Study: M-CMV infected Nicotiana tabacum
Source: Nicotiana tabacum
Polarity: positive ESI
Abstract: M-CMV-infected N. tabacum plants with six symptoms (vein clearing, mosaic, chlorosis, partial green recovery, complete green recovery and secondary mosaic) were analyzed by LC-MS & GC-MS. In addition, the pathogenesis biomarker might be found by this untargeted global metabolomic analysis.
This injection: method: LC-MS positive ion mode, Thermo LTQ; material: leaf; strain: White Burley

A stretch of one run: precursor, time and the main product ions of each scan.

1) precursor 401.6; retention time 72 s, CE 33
strong (>30%): 205.1 209.9 301.2 383.1 384.2
medium (5-30%): 163.3 192.9 196.9 225.2 251.1 283.9 286.6 306.4 327.5 365.5 367.1 385.2 391.4

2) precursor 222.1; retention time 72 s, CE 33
strong (>30%): 186.8
medium (5-30%): 112.8 169.0 204.0 204.9

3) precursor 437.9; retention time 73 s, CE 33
strong (>30%): 394.0

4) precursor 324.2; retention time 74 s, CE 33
strong (>30%): 163.1 292.0
medium (5-30%): 305.1 306.0 306.9
weak (<5%): 132.0 287.5 288.7 295.0 309.9

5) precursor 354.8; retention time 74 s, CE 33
strong (>30%): 163.1
medium (5-30%): 337.1
weak (<5%): 267.0 285.1 322.1 336.0 338.1

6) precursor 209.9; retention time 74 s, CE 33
strong (>30%): 193.0
medium (5-30%): 174.9

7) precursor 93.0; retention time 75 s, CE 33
strong (>30%): 93.0
medium (5-30%): 74.8
weak (<5%): 83.0

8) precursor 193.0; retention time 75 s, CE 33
strong (>30%): 174.9
medium (5-30%): 147.1

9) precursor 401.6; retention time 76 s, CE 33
strong (>30%): 187.2 205.0 210.1 217.1 222.1 222.8 272.3 276.3 277.4 288.0 340.3 366.6 382.3 383.3 384.2 385.2 392.5
medium (5-30%): 175.1

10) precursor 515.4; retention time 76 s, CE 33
strong (>30%): 469.4
medium (5-30%): 341.2 432.4 458.3 470.4 497.4
weak (<5%): 342.3 459.4 472.3 498.4

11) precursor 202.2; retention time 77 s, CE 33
strong (>30%): 101.9
medium (5-30%): 61.8 146.0
weak (<5%): 103.0 184.0 185.1

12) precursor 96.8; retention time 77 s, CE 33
strong (>30%): 95.9 96.9

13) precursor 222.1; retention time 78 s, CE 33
strong (>30%): 186.8
medium (5-30%): 113.0 161.0 169.0 204.1 204.9
weak (<5%): 193.1 203.1

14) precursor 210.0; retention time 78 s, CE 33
strong (>30%): 193.0
medium (5-30%): 175.0

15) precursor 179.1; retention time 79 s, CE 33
strong (>30%): 132.0
medium (5-30%): 130.0 133.0 148.0 161.0
weak (<5%): 120.0 162.0

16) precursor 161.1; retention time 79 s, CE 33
strong (>30%): 144.0
medium (5-30%): 106.9
weak (<5%): 105.9 132.0 161.0

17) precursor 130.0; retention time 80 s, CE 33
strong (>30%): 83.9 129.9
weak (<5%): 101.9

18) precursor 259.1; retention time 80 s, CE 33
strong (>30%): 130.0

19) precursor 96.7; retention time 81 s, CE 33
strong (>30%): 96.9
weak (<5%): 54.9

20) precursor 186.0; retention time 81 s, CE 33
strong (>30%): 169.0
medium (5-30%): 140.0 168.1

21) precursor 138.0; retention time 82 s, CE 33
strong (>30%): 120.9

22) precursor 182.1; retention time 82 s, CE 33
strong (>30%): 165.0
medium (5-30%): 136.0

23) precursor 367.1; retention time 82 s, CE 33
strong (>30%): 182.0 186.1
medium (5-30%): 164.9 169.0
weak (<5%): 135.9 140.0

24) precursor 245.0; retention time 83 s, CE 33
strong (>30%): 112.9

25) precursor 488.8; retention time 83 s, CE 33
strong (>30%): 245.0

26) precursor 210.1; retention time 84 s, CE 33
strong (>30%): 192.9
medium (5-30%): 175.1
weak (<5%): 177.9

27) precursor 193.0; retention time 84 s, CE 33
strong (>30%): 174.9
medium (5-30%): 176.0
weak (<5%): 146.0

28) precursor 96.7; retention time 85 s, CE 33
strong (>30%): 97.0
weak (<5%): 55.0 69.0

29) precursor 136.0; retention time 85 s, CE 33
strong (>30%): 118.9
medium (5-30%): 135.9
weak (<5%): 89.0

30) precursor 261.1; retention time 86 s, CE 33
strong (>30%): 147.0
medium (5-30%): 242.9
weak (<5%): 130.0 242.2

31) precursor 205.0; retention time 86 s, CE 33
strong (>30%): 186.1 187.1 188.0
medium (5-30%): 169.0 170.1
weak (<5%): 149.0 174.1

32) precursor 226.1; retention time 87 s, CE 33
strong (>30%): 208.9
medium (5-30%): 163.0 208.3
weak (<5%): 83.9 180.1

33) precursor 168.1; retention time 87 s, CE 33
strong (>30%): 126.0 151.0
medium (5-30%): 134.9 150.0
weak (<5%): 120.9 122.0 139.0 140.0 148.9 152.0 168.2

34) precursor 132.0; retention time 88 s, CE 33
strong (>30%): 85.9
medium (5-30%): 131.9

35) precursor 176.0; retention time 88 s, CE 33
strong (>30%): 130.0
weak (<5%): 158.1 159.1

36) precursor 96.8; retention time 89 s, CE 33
strong (>30%): 96.9
weak (<5%): 68.0

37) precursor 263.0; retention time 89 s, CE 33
strong (>30%): 132.0
medium (5-30%): 173.1 186.9 231.1
weak (<5%): 85.9 244.1 245.3 249.0

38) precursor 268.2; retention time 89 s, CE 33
strong (>30%): 135.9
weak (<5%): 137.0

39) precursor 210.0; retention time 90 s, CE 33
strong (>30%): 192.9
medium (5-30%): 175.1 178.0

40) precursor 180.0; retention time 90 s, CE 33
strong (>30%): 133.0 163.0
medium (5-30%): 132.0 134.1 147.0 147.9 161.1 162.2
weak (<5%): 135.2 144.9 150.8 152.1 180.0

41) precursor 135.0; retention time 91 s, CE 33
strong (>30%): 88.9
weak (<5%): 135.0

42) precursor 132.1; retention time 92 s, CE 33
strong (>30%): 85.9
weak (<5%): 131.9

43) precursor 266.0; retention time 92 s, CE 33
strong (>30%): 176.0 190.0 219.2 233.9 247.0 248.2 250.8 251.9
medium (5-30%): 136.0 177.1 206.1 207.0 209.8 220.2 221.1 238.5 249.0 257.2

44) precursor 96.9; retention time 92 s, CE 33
strong (>30%): 96.1 97.0

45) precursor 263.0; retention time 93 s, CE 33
strong (>30%): 114.9 132.1 173.0 187.0 231.2 245.1
medium (5-30%): 86.0 133.1 216.0 217.1 219.2 227.3 230.4 232.1 235.1 244.2 246.1 249.0

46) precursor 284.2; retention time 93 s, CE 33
strong (>30%): 151.9

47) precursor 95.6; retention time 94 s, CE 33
strong (>30%): 95.9
weak (<5%): 67.0

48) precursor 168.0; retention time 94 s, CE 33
strong (>30%): 151.0

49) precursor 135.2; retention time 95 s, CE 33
strong (>30%): 88.9
weak (<5%): 135.1

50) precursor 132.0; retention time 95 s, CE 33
strong (>30%): 85.9
medium (5-30%): 132.0
weak (<5%): 112.9 114.0

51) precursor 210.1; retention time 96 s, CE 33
strong (>30%): 192.9
medium (5-30%): 175.0 177.9

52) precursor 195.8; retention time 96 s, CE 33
strong (>30%): 163.8
medium (5-30%): 162.8 177.1 178.1 179.1
weak (<5%): 181.8

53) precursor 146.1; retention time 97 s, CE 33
strong (>30%): 85.9 127.1 127.9
medium (5-30%): 128.9 146.1
weak (<5%): 85.1 98.9 100.0 119.0

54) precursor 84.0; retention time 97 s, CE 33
strong (>30%): 83.8
weak (<5%): 73.0 74.0

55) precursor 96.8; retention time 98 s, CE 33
strong (>30%): 96.9
weak (<5%): 69.0

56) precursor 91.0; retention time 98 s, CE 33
strong (>30%): 90.9
weak (<5%): 61.8 72.0

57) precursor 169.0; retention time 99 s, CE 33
strong (>30%): 152.0
medium (5-30%): 123.0 151.2
weak (<5%): 140.9

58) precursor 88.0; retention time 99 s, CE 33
strong (>30%): 88.1
weak (<5%): 70.9

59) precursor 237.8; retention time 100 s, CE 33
strong (>30%): 185.0 213.1
medium (5-30%): 71.9 88.1 129.0 130.1 146.9 186.2 214.3 219.1 220.2 221.1 226.1 228.7
weak (<5%): 83.9 163.0 201.0 206.0

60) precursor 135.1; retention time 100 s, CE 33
strong (>30%): 88.9
medium (5-30%): 135.0

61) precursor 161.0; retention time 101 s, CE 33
strong (>30%): 87.9 143.9
medium (5-30%): 104.0 105.9 106.9 114.9 129.0 130.1 131.9 133.1 142.0 142.9 161.1
weak (<5%): 86.0 86.9 116.9 127.9 146.1

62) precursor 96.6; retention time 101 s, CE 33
strong (>30%): 96.8
weak (<5%): 55.0 68.8

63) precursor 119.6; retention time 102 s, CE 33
strong (>30%): 73.0 74.0 90.9 100.9 102.0 119.9
medium (5-30%): 72.0 75.7 86.9 91.9 99.8
weak (<5%): 57.8 59.8 70.8 84.7 98.9 102.9 105.0

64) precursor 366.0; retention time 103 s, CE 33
strong (>30%): 279.1
weak (<5%): 149.1 205.1 319.8 348.2

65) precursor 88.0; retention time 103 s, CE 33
strong (>30%): 87.9
weak (<5%): 70.9

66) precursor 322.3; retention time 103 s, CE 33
strong (>30%): 305.3
medium (5-30%): 146.0 155.0 177.1 234.1 248.2 265.2 304.5 306.3
weak (<5%): 111.9 129.1 172.2 235.1 249.2 251.2

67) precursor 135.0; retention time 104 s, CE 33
strong (>30%): 88.9
medium (5-30%): 135.0
weak (<5%): 107.0 116.9

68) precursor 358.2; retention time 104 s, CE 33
strong (>30%): 208.9 295.0
medium (5-30%): 145.1 162.8 246.1 259.1 277.1 304.8 340.1 340.9 342.3
weak (<5%): 129.1 228.3 240.9 339.1

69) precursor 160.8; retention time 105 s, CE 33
strong (>30%): 142.9 144.0
medium (5-30%): 88.1 105.8 106.9 118.0 129.0 130.1 132.2 133.0 142.0 146.0 161.1
weak (<5%): 87.0 108.0 115.0 117.0 128.0

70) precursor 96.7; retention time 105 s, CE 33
strong (>30%): 96.8
weak (<5%): 54.9 58.0 67.9 68.9 73.9

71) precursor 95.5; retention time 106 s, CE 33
strong (>30%): 94.9

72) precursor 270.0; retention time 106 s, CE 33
strong (>30%): 252.4 253.1
medium (5-30%): 251.3
weak (<5%): 88.0

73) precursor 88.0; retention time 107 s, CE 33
strong (>30%): 88.0
weak (<5%): 71.0

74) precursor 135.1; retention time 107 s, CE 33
strong (>30%): 89.0
medium (5-30%): 135.1
